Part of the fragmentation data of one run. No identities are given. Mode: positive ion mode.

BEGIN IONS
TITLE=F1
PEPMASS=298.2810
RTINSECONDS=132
103.0757 6
109.1013 9
111.1197 5
117.0904 7
137.1331 5
149.1343 4
219.2049 4
221.2256 7
237.2202 8
239.2368 28
257.2468 100
258.2481 18
275.2563 29
276.2596 13
END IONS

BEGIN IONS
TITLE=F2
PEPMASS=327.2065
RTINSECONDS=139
109.1000 10
139.1074 7
161.0551 7
166.7899 7
192.1794 7
267.2652 42
268.2719 9
285.2789 100
286.2816 43
287.2815 12
303.2886 31
304.2948 24
308.2171 8
325.1847 7
END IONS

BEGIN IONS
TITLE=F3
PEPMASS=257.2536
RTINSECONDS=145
101.0587 29
103.0759 53
109.0995 38
117.0912 47
121.1008 80
125.0979 30
131.1062 33
139.1135 31
153.1240 35
167.1409 29
173.1538 37
187.1679 100
201.1820 25
215.1999 27
END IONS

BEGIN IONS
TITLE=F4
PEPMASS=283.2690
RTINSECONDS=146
121.1019 68
125.1390 60
131.1077 63
145.1234 81
153.1289 49
159.1388 79
167.1493 47
173.1527 100
201.1842 89
215.1978 53
223.2086 49
247.2389 74
275.8801 53
281.1333 65
END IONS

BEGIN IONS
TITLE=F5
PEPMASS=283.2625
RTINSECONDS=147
101.0595 56
103.0783 74
129.0939 50
135.1183 61
153.1261 59
159.1371 100
163.1459 59
167.1426 59
177.1660 48
187.1658 52
201.1821 76
215.1960 48
247.2400 78
265.2449 48
END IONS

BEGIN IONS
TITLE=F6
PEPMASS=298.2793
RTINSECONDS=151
94.0734 4
97.1018 4
103.0765 4
125.0990 4
125.1345 5
159.1382 7
165.0561 5
165.1608 4
201.1837 8
239.0865 4
239.2342 11
257.2459 100
258.2521 16
275.2567 24
END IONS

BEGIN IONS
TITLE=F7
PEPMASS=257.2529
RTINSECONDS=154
101.0590 35
103.0753 100
109.0996 37
111.0794 38
117.0902 50
121.1007 45
123.1139 30
125.0941 37
131.1048 45
135.1150 31
139.1089 40
187.1702 38
191.1733 38
219.2116 65
END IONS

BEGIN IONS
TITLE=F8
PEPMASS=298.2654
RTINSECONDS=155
96.0878 5
109.1014 8
117.0920 7
121.9907 5
123.1153 7
187.1686 7
201.2272 5
219.2137 8
239.0886 6
239.2361 12
257.2470 100
258.2519 23
275.2568 32
276.2645 7
END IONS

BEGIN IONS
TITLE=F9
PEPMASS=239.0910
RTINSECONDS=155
94.0715 6
95.0851 11
105.0313 5
109.0995 13
111.1136 5
113.9649 6
120.0811 6
137.1290 6
158.9175 6
177.1257 6
197.0608 7
219.0754 6
234.0331 7
239.0888 100
END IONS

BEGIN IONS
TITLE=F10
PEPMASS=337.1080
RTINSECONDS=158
148.0626 10
156.0409 9
177.1076 9
188.0946 8
203.0958 10
220.0211 9
231.0891 9
231.1375 8
237.0203 8
247.0757 10
273.1100 10
303.2321 9
318.2452 8
337.1042 100
END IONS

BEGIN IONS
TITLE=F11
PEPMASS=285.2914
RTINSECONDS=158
109.0982 52
111.1135 52
117.0915 67
123.1176 62
139.1102 62
145.1225 45
159.1382 58
163.1501 100
167.1419 60
171.1393 52
173.1586 75
177.1605 57
243.2280 60
248.2407 67
END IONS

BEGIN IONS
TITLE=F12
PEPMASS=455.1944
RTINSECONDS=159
147.0424 9
155.1084 9
162.0684 9
189.0953 10
199.1231 9
239.0886 100
240.0930 15
249.9245 9
257.2498 8
258.2433 8
263.1225 9
280.0933 8
285.2766 10
354.1249 9
END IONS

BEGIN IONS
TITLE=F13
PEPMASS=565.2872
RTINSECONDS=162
121.0876 8
177.1049 18
189.0283 10
207.0590 8
239.0878 15
254.9630 9
331.0911 12
489.4782 10
509.2794 10
547.3318 28
548.3350 11
556.3118 9
563.1382 11
565.2833 100
END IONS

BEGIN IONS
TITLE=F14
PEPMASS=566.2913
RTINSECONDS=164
133.0866 34
176.0994 19
199.8842 18
221.1372 18
229.2220 18
264.1491 18
265.1647 18
282.0065 18
436.3667 24
501.2574 21
547.3244 26
548.3307 18
564.3563 47
566.2870 100
END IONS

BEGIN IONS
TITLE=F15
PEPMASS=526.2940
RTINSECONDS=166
199.0586 12
239.9277 12
261.0304 12
271.2370 12
295.1848 14
365.1335 57
366.1345 12
428.8365 12
467.0139 12
502.7809 12
523.2668 16
526.2910 100
END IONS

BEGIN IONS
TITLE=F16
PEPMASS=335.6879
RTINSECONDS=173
149.0575 29
177.1082 24
182.0738 17
186.0876 19
230.1141 17
232.1227 19
252.1247 15
263.1461 15
326.6993 15
326.8898 16
327.1677 100
327.6685 24
331.8221 16
334.1658 17
END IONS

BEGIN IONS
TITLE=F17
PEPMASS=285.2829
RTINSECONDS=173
103.0762 92
111.0820 45
111.1176 90
139.1104 90
149.1293 49
159.1417 49
173.1513 49
187.1656 47
200.1765 47
201.1816 80
215.1985 100
229.2159 61
263.0773 49
283.1145 80
END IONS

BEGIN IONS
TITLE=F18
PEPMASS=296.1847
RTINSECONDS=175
102.0674 14
111.0694 7
133.0877 16
142.0919 9
143.1080 7
155.0980 7
177.1066 11
239.2366 63
240.2391 10
257.2458 100
258.2486 14
265.1808 7
275.2597 43
296.1839 7
END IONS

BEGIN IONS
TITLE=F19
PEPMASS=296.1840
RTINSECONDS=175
95.0835 5
97.0978 5
102.0693 5
177.1153 9
221.0926 5
237.0567 5
239.1490 6
239.2372 52
257.2465 100
258.2492 7
273.9054 5
275.2581 21
279.2220 5
296.1835 5
END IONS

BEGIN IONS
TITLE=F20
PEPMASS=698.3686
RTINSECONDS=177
116.0672 6
184.0697 7
257.0463 7
265.1539 7
495.4339 8
644.3657 8
679.4088 9
680.4106 15
686.3937 8
694.4091 14
695.9853 10
696.4331 19
696.8563 9
698.3651 100
END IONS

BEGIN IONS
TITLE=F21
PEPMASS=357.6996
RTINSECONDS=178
105.0300 9
133.0864 10
163.0747 32
177.1108 10
274.1382 8
338.1933 51
338.6929 16
346.7046 19
347.2118 9
349.1824 100
349.6838 30
350.1891 21
350.6815 9
351.1985 15
END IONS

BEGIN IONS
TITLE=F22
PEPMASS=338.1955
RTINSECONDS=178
133.0865 51
166.0922 19
188.0998 20
197.1073 43
210.1141 37
241.1358 19
257.2442 26
265.1581 26
276.1609 20
285.1536 20
319.7151 20
329.1859 47
329.2125 32
338.1917 100
END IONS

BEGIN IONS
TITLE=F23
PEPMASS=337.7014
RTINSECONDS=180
133.0891 17
155.0970 19
166.0896 15
188.0988 18
189.0419 18
199.1259 16
210.1185 18
254.1391 19
265.1905 16
318.1967 17
318.6952 24
329.1849 100
329.6851 56
335.1806 27
END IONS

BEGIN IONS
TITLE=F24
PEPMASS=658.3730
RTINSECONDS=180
127.0487 26
133.0819 20
179.1054 24
220.1183 20
221.1401 20
246.0734 22
254.0462 23
285.0865 23
338.8744 26
448.2581 22
588.7912 24
655.3478 59
656.3546 46
658.3669 100
END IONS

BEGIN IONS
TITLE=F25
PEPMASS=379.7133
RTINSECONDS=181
133.0858 14
248.1398 27
252.1248 17
263.1465 13
296.1540 14
360.2048 36
360.7067 27
368.7206 17
369.2228 23
371.1971 100
371.6995 24
372.1996 14
373.2090 13
379.7094 17
END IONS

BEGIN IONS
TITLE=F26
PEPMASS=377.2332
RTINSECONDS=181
208.0988 16
219.1246 22
252.1232 16
287.1480 13
296.1535 16
349.1816 23
360.2056 75
360.7084 28
368.7193 56
369.2228 26
369.7204 16
371.1967 100
371.6964 35
377.2350 18
END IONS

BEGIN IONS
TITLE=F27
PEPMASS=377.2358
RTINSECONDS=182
133.0833 11
219.1227 24
248.1360 12
252.1284 13
274.1359 12
360.2066 39
360.7050 31
368.7200 49
369.2199 23
369.7242 11
370.7361 11
371.1963 100
371.6998 44
377.2369 11
END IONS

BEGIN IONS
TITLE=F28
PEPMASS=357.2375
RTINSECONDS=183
163.0755 13
177.1104 17
188.1042 9
189.0417 14
218.0993 10
298.1707 14
327.2147 9
340.2067 78
340.7084 21
348.7229 43
349.2195 20
351.1995 100
351.6985 42
352.1964 14
END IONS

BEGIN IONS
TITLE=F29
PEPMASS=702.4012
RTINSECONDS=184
151.0985 20
221.1326 15
227.1255 16
265.0705 16
272.1511 15
365.1793 15
418.0966 15
421.9553 15
490.1640 16
698.4422 22
699.3723 26
700.3816 18
700.8927 15
702.3962 100
END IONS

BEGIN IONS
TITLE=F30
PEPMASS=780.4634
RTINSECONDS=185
111.0442 5
233.0637 5
305.1559 5
313.2003 6
397.2363 5
420.1686 6
481.2825 5
718.8716 5
759.1829 5
762.9565 5
763.4320 23
764.4454 7
765.4492 7
780.4579 100
END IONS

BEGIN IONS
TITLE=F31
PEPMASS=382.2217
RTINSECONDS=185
133.0865 45
177.1112 51
197.1097 17
219.1267 21
221.1358 19
241.1329 41
263.1479 29
285.1580 17
307.1743 16
307.6738 18
371.2343 17
373.2155 42
373.7127 30
382.2188 100
END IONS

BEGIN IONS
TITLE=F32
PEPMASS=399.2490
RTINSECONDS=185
133.0836 12
243.1257 11
341.2379 10
349.1897 12
375.1964 12
382.2187 49
382.7206 34
390.7276 100
391.2309 35
391.7354 13
393.2089 90
393.7107 29
394.2088 20
399.2466 11
END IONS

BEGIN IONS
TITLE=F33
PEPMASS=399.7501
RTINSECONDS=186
99.0431 13
133.0857 15
252.1316 17
261.1342 12
274.1375 13
382.2195 54
382.7254 35
383.2213 13
390.7317 59
391.2355 35
393.2090 100
393.7082 36
394.2110 17
395.2243 15
END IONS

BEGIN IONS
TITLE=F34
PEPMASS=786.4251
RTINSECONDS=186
297.0493 20
305.0489 15
335.1843 16
343.1001 16
371.1031 13
372.8946 14
501.2084 15
765.4465 14
767.4460 11
768.4804 14
771.0951 19
782.4575 13
784.4847 22
786.4152 100
END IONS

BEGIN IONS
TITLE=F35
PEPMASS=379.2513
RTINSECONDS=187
133.0841 27
177.1093 14
210.1152 14
243.1513 13
254.1448 16
362.2220 100
362.7204 40
370.7336 64
371.2302 20
371.7341 15
372.2428 13
373.2125 90
373.7120 32
377.2174 11
END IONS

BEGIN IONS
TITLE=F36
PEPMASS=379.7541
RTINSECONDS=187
177.1076 10
188.0982 10
218.1112 10
232.1271 13
276.1586 9
307.1743 9
362.2219 100
362.7238 35
370.7353 54
371.2327 27
371.7311 28
373.2142 93
373.7133 34
374.2148 13
END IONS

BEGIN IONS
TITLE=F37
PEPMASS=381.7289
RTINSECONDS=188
102.0674 12
133.0855 29
177.1118 22
349.2331 13
362.2195 47
362.7241 13
370.7332 32
371.2349 26
371.7360 18
373.2115 100
373.7116 26
374.2172 15
379.7486 15
381.7273 19
END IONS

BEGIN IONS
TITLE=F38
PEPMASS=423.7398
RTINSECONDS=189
133.0858 18
252.1241 8
257.2443 6
318.1631 6
404.2333 22
404.7333 19
412.7451 36
413.2479 14
413.7480 10
415.2240 100
415.7260 51
416.2262 19
421.2615 8
423.7362 41
END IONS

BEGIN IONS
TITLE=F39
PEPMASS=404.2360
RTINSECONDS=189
133.0846 26
175.0918 13
177.1102 23
197.1055 13
219.1236 21
241.1316 19
263.1485 34
264.1555 14
384.2278 17
393.2171 19
393.7135 15
395.2243 27
395.7309 18
404.2325 100
END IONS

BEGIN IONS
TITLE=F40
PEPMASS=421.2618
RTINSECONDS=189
99.0451 22
133.0848 33
177.1108 16
315.6895 18
347.1689 18
404.2307 52
404.7286 15
412.7449 92
413.2454 42
413.7493 32
414.7579 18
415.2232 100
415.7215 65
421.2575 24
END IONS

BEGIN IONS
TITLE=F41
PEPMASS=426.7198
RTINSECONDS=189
208.0987 16
217.1044 16
221.1342 23
241.1333 16
257.2471 18
266.1660 17
349.1774 23
415.2223 94
415.7235 45
416.2244 35
417.2287 22
423.7364 30
424.2405 49
426.7155 100
END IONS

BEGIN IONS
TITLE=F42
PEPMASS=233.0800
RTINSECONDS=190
124.1211 9
155.0762 10
162.0988 9
173.0824 8
175.1076 7
175.1478 6
196.1325 8
209.0693 8
214.1100 7
214.1565 8
217.1091 14
218.1083 7
231.0709 11
233.0760 100
END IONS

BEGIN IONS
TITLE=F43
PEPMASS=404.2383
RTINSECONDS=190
133.0842 13
177.1137 11
188.1015 13
233.0809 11
254.1428 11
384.2319 16
384.7326 11
392.7569 17
393.2177 12
393.2481 15
395.2260 100
395.7264 40
396.2348 13
404.2357 29
END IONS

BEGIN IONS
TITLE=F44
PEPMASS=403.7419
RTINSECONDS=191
133.0849 13
155.0960 13
177.1104 18
232.1306 12
265.1614 17
277.0966 15
384.2344 16
392.7468 46
393.2463 31
395.2265 100
395.7239 33
396.2293 19
396.7372 13
403.7391 49
END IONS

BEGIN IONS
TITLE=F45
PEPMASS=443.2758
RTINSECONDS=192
219.1107 14
233.0799 34
391.1865 17
426.2464 30
434.7582 100
435.2600 42
435.7577 21
436.2634 12
436.7639 14
437.2369 94
437.7390 42
438.2327 19
438.2626 12
443.2731 46
END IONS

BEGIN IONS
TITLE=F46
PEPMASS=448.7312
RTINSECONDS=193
99.0470 24
110.0680 24
139.0722 22
155.0738 23
177.1119 34
235.0897 24
349.1953 24
437.2335 95
437.7417 50
438.2383 56
445.7435 56
446.2533 97
446.7526 24
448.7269 100
END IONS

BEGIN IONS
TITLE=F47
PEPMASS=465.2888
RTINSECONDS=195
129.0555 15
267.0814 18
285.1618 15
349.1848 18
419.2259 19
448.2587 16
448.7525 22
449.2593 18
456.7721 100
457.2774 27
457.7682 50
459.2510 81
459.7547 33
465.2833 69
END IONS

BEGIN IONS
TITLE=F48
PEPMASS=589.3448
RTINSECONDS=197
113.0625 11
155.0722 12
177.1121 14
288.1528 12
409.2316 23
410.2338 13
415.2357 11
578.3187 45
578.8252 40
579.3340 17
586.3002 40
586.8345 100
587.3356 67
587.8378 39
END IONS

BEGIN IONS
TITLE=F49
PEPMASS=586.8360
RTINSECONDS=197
173.0771 16
311.2917 31
409.2206 24
523.3029 13
549.2801 14
567.3239 20
575.8471 47
576.3464 26
576.8486 31
578.3199 53
578.8221 56
584.3552 46
584.8597 28
586.8328 100
END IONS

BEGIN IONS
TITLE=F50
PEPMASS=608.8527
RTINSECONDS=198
102.0674 13
133.0842 20
155.0663 18
239.1461 16
305.1516 17
415.1971 16
589.8405 23
597.8477 34
598.3685 23
600.8423 17
601.3295 17
606.3619 24
606.8695 42
608.8480 100
END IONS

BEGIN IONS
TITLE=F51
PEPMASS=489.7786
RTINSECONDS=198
99.0482 13
111.0446 19
470.2711 25
472.2918 16
478.7822 54
479.2881 33
479.7942 22
481.2614 100
481.7585 26
482.2637 14
487.2495 18
487.2938 45
487.8034 31
489.7751 93
END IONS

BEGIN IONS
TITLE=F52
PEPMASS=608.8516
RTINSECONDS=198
133.0872 18
177.1092 9
393.2081 11
437.2273 9
481.2654 11
589.8373 11
597.8553 25
598.3597 16
600.3342 26
600.8328 30
601.3328 12
606.3635 39
606.8744 38
608.8441 100
END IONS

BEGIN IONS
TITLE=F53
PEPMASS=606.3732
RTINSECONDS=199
133.0865 44
243.1238 24
261.1266 25
393.2054 39
437.2330 30
481.2568 29
565.2884 23
597.8546 95
598.3591 44
598.8629 29
600.3292 80
600.8359 49
601.3387 32
606.3705 100
END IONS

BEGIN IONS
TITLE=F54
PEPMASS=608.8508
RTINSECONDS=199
133.0859 18
188.1135 8
349.1776 11
366.1336 8
393.2067 17
597.8524 18
598.3534 14
599.3696 11
600.3332 14
600.8326 11
601.3349 9
606.3690 55
606.8689 34
608.8420 100
END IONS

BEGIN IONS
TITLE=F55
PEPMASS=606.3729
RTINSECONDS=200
133.0856 16
305.1600 15
306.1505 14
393.2148 13
415.1949 14
437.2346 14
481.2690 14
591.2763 13
597.8607 29
598.3578 37
598.8604 36
600.3289 45
600.8324 39
606.3690 100
END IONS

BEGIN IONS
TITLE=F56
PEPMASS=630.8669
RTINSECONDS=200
133.0852 24
305.1561 11
393.2143 6
437.2328 9
611.3691 12
619.8706 27
620.3663 11
620.8662 15
622.3453 25
622.8436 22
623.3445 11
628.3828 49
628.8857 38
630.8582 100
END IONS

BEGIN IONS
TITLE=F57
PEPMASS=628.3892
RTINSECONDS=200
133.0852 39
137.0607 30
155.0670 44
199.1047 31
375.1977 29
393.2050 42
525.3003 35
611.8558 47
619.8669 73
620.3647 68
620.8792 32
622.3474 100
622.8502 72
623.8533 55
END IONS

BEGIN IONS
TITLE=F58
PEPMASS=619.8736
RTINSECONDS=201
111.0463 8
131.0748 9
133.0841 29
177.1154 10
195.1250 15
232.1237 9
261.1298 9
305.1502 16
406.2221 9
437.2300 14
611.3566 11
611.8562 18
612.3547 14
619.8676 100
END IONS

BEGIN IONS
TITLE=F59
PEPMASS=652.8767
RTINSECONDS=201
133.0858 27
305.1564 19
337.1018 39
393.2090 14
437.2387 14
633.3655 31
633.8675 17
641.8867 34
642.3837 17
644.3495 23
644.8600 20
650.3934 49
650.8923 37
652.8678 100
END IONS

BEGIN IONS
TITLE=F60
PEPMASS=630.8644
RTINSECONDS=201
133.0853 9
147.0473 5
393.2080 5
453.2526 14
612.3547 6
619.8646 14
620.3658 16
620.8657 5
622.3527 11
622.8484 8
623.3481 8
628.3826 33
628.8815 22
630.8578 100
END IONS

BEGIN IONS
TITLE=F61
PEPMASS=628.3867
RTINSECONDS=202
133.0843 26
177.1109 17
305.1534 14
349.1753 19
437.2324 13
481.2610 16
492.2705 13
569.3124 15
591.2927 15
619.8687 37
620.3691 36
622.3395 20
622.8437 25
628.3818 100
END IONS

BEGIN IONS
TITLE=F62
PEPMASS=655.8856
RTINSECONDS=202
137.0607 10
155.0663 10
265.1604 16
305.1772 17
327.2007 10
349.1724 14
437.2291 22
644.3593 24
644.8619 23
652.3432 23
652.8710 100
653.3718 53
653.8695 40
654.3715 27
END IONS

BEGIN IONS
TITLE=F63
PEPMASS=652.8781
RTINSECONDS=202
133.0849 10
177.1129 4
287.1436 6
338.1081 6
438.2457 5
481.2571 5
641.8834 18
642.3789 10
642.8814 5
644.3583 19
644.8560 6
650.3945 51
650.8990 27
652.8708 100
END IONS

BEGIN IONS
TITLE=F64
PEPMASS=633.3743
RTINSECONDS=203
133.0851 13
177.1108 9
217.1034 6
243.1255 6
283.1710 8
375.2019 7
453.2526 9
525.2980 6
622.3484 11
622.8478 8
630.8551 18
631.3633 21
631.8588 13
633.3665 100
END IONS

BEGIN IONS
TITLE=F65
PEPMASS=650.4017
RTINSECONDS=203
133.0856 19
177.1118 8
217.1005 9
349.1851 10
393.2097 8
437.2351 11
481.2656 18
521.2564 11
641.8787 25
642.3808 28
643.3822 8
644.3544 21
644.8644 15
650.3945 100
END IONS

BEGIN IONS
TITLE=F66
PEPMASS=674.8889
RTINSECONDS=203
133.0874 15
134.0907 12
199.0949 10
349.1873 17
437.2357 20
609.2979 12
663.8902 20
664.3968 11
664.8927 16
666.3694 22
666.8779 15
672.4118 55
672.9119 52
674.8829 100
END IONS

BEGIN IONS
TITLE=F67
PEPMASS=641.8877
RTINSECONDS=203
125.0620 8
177.1123 15
261.1266 10
288.1493 8
305.1620 10
331.1813 10
393.2156 10
457.7749 9
525.2896 10
622.3410 8
633.3672 18
633.8775 19
634.3730 12
641.8845 100
END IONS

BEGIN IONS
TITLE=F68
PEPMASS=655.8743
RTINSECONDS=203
131.0696 8
133.0850 10
177.1090 10
221.1341 7
305.1562 11
393.2127 18
437.2314 9
644.3589 21
644.8604 27
645.3672 13
652.3439 22
652.8723 100
653.3732 86
653.8763 46
END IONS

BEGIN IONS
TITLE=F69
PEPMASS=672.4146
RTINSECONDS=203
133.0864 43
137.0584 28
177.1140 19
239.1434 21
327.2025 17
437.2297 24
481.2582 30
525.2922 16
569.3219 16
663.8950 33
664.4039 41
666.3661 29
666.8832 22
672.4092 100
END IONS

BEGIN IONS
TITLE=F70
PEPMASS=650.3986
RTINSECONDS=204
133.0859 10
177.1128 10
195.1250 5
261.1293 7
305.1632 5
337.1024 7
393.2135 6
437.2336 12
481.2603 6
641.8830 20
642.3799 11
644.3602 13
644.8539 10
650.3948 100
END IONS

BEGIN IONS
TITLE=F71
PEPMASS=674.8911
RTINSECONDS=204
95.0458 8
133.0852 13
177.1119 10
243.1255 9
283.1700 8
343.1098 9
481.2642 8
663.8929 16
664.3935 14
666.3713 14
666.8682 12
672.4089 53
672.9074 54
674.8842 100
END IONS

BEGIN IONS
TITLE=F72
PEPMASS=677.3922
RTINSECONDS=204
133.0857 10
177.1122 14
305.1519 9
365.1325 6
375.1862 10
395.2258 6
437.2278 10
652.8574 7
666.3735 34
667.3685 9
673.9175 8
674.3619 18
674.8841 100
675.3829 54
END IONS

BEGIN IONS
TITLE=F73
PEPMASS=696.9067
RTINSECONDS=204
133.0864 47
155.0707 14
243.1258 17
261.1338 14
287.1520 13
305.1539 12
349.1785 17
393.2097 12
437.2262 12
481.2604 14
677.9053 15
685.9114 27
694.4186 100
694.9220 46
END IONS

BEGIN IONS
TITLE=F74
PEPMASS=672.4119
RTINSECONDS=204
133.0839 18
181.0487 14
261.1309 11
287.1432 13
305.1523 10
349.1808 14
393.2130 15
525.2864 15
663.8946 27
664.3959 25
664.8963 21
666.3720 19
666.8733 12
672.4089 100
END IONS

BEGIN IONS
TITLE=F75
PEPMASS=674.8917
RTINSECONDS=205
133.0853 13
261.1307 5
481.2604 5
525.2885 4
663.8911 18
664.3958 8
664.8887 12
666.3715 7
666.8754 8
667.3740 4
667.8780 4
672.4079 43
672.9102 23
674.8851 100
END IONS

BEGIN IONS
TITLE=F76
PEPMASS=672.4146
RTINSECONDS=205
133.0856 15
137.0569 9
177.1147 10
221.1388 11
261.1333 9
283.1740 12
305.1579 13
393.2016 10
437.2336 14
663.8907 29
664.3931 28
664.9313 14
666.3705 17
672.4079 100
END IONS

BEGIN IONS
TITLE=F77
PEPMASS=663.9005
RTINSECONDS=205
125.0576 8
133.0843 14
217.1009 11
349.1832 8
437.2439 12
439.2041 10
495.2619 10
525.2844 8
548.2656 8
552.3326 9
605.8121 8
655.3762 19
656.3837 12
663.8972 100
END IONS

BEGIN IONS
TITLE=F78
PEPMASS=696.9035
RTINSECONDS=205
133.0856 29
155.0688 14
177.1090 13
287.1498 12
371.2236 13
393.2029 17
437.2351 13
685.9153 20
686.4119 23
688.3887 23
694.4193 100
694.9227 55
695.3701 13
696.9003 88
END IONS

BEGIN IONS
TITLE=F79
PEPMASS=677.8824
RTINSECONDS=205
133.0854 19
261.1310 10
305.1562 10
337.1066 9
349.1825 9
366.1376 9
393.2098 10
569.3120 8
666.3710 10
666.8725 24
674.3546 20
674.8817 82
675.3840 100
675.8894 35
END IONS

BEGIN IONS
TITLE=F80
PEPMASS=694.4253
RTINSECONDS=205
115.0563 9
133.0865 30
287.1456 10
305.1599 14
349.1841 13
393.2143 18
437.2404 11
481.2625 10
525.2838 11
569.3115 10
686.4178 14
688.3849 11
688.8912 12
694.4207 100
END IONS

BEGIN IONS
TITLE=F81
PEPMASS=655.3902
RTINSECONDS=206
133.0870 27
177.1137 12
181.0852 8
219.1253 9
221.1341 9
331.1709 9
337.1016 8
580.3406 7
652.3277 9
652.8651 17
653.2009 9
653.3230 8
653.3732 15
655.3809 100
END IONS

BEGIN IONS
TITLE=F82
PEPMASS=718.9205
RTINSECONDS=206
133.0871 60
177.1104 14
243.1163 14
305.1481 14
437.2363 15
481.2610 19
483.2604 14
613.3342 17
707.9209 17
708.4128 16
710.3934 24
711.4174 17
716.4327 100
716.9340 64
END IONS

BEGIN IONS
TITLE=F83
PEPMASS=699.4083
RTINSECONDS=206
133.0845 12
137.0641 7
243.1177 7
261.1312 11
393.2072 9
394.2080 8
437.2365 11
688.3845 16
688.8934 12
696.3676 11
696.4135 9
696.9004 100
697.3995 64
697.8995 33
END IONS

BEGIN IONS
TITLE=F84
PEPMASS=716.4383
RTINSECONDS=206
133.0872 34
175.0918 18
217.1034 18
239.1487 15
243.1217 17
283.1795 15
349.1773 11
393.2127 16
437.2396 21
482.2711 12
525.2828 16
708.4241 13
710.9114 14
716.4356 100
END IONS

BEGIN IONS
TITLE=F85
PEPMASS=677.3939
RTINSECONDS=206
133.0862 21
283.1752 8
287.1504 9
305.1583 10
309.1916 5
365.1375 9
375.1992 5
437.2420 5
666.3739 13
668.3869 5
674.8848 33
675.3814 14
675.8861 20
677.3898 100
END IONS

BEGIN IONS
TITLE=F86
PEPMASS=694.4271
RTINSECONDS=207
133.0859 13
177.1125 6
217.1040 6
283.1742 7
349.1826 6
437.2391 5
525.2821 10
569.3228 8
685.9064 24
686.4037 13
686.9102 11
688.3882 9
688.8877 15
694.4229 100
END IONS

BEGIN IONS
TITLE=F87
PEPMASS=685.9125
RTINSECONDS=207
109.0690 6
133.0844 18
195.1213 7
283.1728 8
305.1575 7
349.1807 10
437.2406 10
525.2796 8
603.0308 6
641.0544 6
654.3314 6
677.3983 9
677.8906 8
685.9061 100
END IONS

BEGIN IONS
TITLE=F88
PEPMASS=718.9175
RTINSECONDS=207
133.0845 32
175.0959 12
181.0512 11
217.1068 12
305.1575 11
343.1022 13
437.2383 18
707.9200 15
708.4191 15
710.3950 27
710.9023 12
716.4368 57
716.9391 69
718.9118 100
END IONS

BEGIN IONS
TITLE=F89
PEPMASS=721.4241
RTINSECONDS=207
133.0880 18
177.1116 19
221.1430 9
287.1509 10
349.1807 11
437.2309 22
484.2705 11
569.3147 10
625.3355 10
710.4033 17
718.3784 32
718.9120 100
719.4135 94
719.9160 54
END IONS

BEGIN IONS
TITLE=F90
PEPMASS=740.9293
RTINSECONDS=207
133.0873 16
177.1125 13
221.1400 12
239.1479 12
393.2079 15
481.2589 13
569.3194 10
699.8807 12
729.9280 18
730.4418 13
732.9114 10
738.4464 86
738.9513 43
740.9240 100
END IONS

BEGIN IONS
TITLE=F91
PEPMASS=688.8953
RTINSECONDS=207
217.1081 9
229.1045 10
303.1315 10
393.2152 14
437.2405 10
438.2400 11
503.2934 12
677.3872 12
677.9032 15
685.9037 100
686.4075 49
686.7065 10
686.9094 36
688.8856 45
END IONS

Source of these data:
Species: Homo sapiens
MS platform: maXis
Run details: material: skin swab
Data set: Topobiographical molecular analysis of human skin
